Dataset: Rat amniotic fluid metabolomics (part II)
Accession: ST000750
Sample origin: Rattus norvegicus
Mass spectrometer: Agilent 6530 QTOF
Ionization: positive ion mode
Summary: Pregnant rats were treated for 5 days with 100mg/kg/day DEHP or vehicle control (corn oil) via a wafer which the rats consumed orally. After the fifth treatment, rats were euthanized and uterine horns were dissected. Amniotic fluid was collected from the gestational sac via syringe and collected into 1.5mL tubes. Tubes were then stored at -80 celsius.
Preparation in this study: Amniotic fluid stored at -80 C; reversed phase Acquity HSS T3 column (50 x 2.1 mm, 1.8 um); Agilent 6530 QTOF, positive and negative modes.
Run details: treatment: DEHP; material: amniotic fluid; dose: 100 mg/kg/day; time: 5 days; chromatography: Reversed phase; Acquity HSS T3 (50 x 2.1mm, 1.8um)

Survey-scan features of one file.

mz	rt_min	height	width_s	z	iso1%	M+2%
214.983	22.50	2.0e3	9	-	-	-
504.343	22.51	8.3e3	3	-	-	-
317.182	22.51	7.3e3	3	-	-	-
292.261	22.51	3.5e3	2	-	-	-
335.153	22.51	3.2e3	7	-	-	-
159.093	22.51	2.8e3	3	-	-	-
481.352	22.51	2.8e3	4	-	-	-
305.021	22.51	2.2e3	9	-	-	-
156.989	22.51	2.0e3	4	-	-	-
354.410	22.52	1.1e4	3	1	29	-
293.664	22.52	8.7e3	4	-	-	-
548.371	22.52	6.2e3	5	1	49	-
634.577	22.52	4.0e3	4	1	45	-
570.358	22.52	4.0e3	4	-	-	-
349.265	22.52	2.9e3	3	-	-	-
203.053	22.52	2.3e3	15	-	-	-
440.313	22.52	2.2e3	4	-	-	-
103.962	22.52	2.0e3	40	-	-	-
353.258	22.53	7.8e3	3	-	-	-
376.318	22.53	7.2e3	3	-	-	-
371.246	22.53	3.3e3	2	-	-	-
538.519	22.53	3.2e3	3	-	-	-
352.696	22.53	3.0e3	4	-	-	-
318.674	22.53	2.4e3	2	-	-	-
194.121	22.53	2.1e3	15	-	-	-
469.302	22.53	3.0e3	5	-	-	-
297.647	22.53	2.8e3	3	-	-	-
57.071	22.53	2.2e3	9	-	-	-
413.266	22.54	5.0e3	3	1	36	-
380.276	22.54	4.4e3	7	-	-	-
640.588	22.54	2.7e3	3	-	-	-
486.305	22.54	2.4e3	4	-	-	-
147.109	22.54	2.0e3	4	-	-	-
331.241	22.54	2.0e3	3	-	-	-
464.315	22.55	8.8e3	3	1	41	-
251.635	22.55	5.9e3	3	-	-	-
348.288	22.55	4.4e3	3	-	-	-
381.267	22.55	2.9e3	3	-	-	-
227.145	22.55	2.9e3	11	-	-	-
449.371	22.56	6.0e3	3	-	-	-
427.388	22.56	3.4e3	2	-	-	-
313.270	22.56	3.2e3	4	-	-	-
415.274	22.56	2.8e3	3	-	-	-
352.182	22.57	1.1e4	4	-	-	-
334.209	22.57	1.1e4	2	-	-	-
339.216	22.57	5.6e3	5	-	-	-
333.253	22.57	4.0e3	3	-	-	-
344.696	22.57	3.5e3	5	-	-	-
608.330	22.57	2.3e3	2	-	-	-
360.710	22.58	1.1e4	4	2	52	-
650.439	22.58	1.1e4	5	1	38	14
704.448	22.58	7.4e3	4	1	41	-
672.421	22.58	6.0e3	4	1	47	-
427.285	22.58	3.2e3	4	-	-	-
549.339	22.58	3.1e3	3	-	-	-
230.153	22.58	2.9e3	3	-	-	-
454.274	22.58	2.7e3	4	-	-	-
455.300	22.58	2.0e3	5	-	-	-
522.596	22.58	1.1e4	3	1	41	-
296.199	22.58	4.2e3	3	-	-	-
318.212	22.58	3.8e3	2	-	-	-
593.364	22.58	3.2e3	4	-	-	-
637.386	22.58	3.0e3	3	-	-	-
295.195	22.58	2.6e3	7	-	-	-
508.376	22.59	1.0e4	3	-	-	-
751.516	22.59	8.9e3	3	1	39	-
431.277	22.59	8.0e3	5	2	39	-
409.267	22.59	7.6e3	2	2	39	-
357.243	22.59	6.4e3	5	1	38	-
387.253	22.59	5.6e3	4	2	43	-
306.262	22.59	4.8e3	4	-	-	-
475.310	22.59	4.8e3	4	-	-	-
509.387	22.59	4.3e3	2	-	-	-
362.229	22.59	2.9e3	5	-	-	-
453.796	22.59	2.8e3	3	-	-	-
681.408	22.59	2.0e3	3	-	-	-
273.666	22.60	1.1e4	3	-	-	-
381.211	22.60	1.0e4	5	1	35	-
181.130	22.60	9.6e3	5	-	-	-
598.387	22.60	9.5e3	3	1	43	-
281.179	22.60	9.4e3	6	-	-	-
530.357	22.60	6.4e3	5	-	-	-
795.541	22.60	5.2e3	3	-	-	-
205.633	22.60	5.1e3	3	-	-	-
624.591	22.60	4.4e3	4	-	-	-
556.342	22.60	4.2e3	3	1	49	-
519.339	22.60	2.9e3	3	-	-	-
371.246	22.60	2.7e3	3	-	-	-
839.568	22.60	2.6e3	3	-	-	-
95.086	22.60	2.3e3	3	-	-	-
326.752	22.60	2.1e3	3	-	-	-
479.340	22.60	2.1e3	17	-	-	-
333.245	22.61	7.8e3	3	-	-	-
255.212	22.61	6.7e3	3	-	-	-
403.280	22.61	5.6e3	6	1	35	-
297.648	22.61	4.3e3	3	-	-	-
309.215	22.61	4.0e3	4	-	-	-
394.326	22.61	3.9e3	5	-	-	-
638.403	22.61	3.8e3	2	1	50	-
161.608	22.61	3.6e3	6	-	-	-
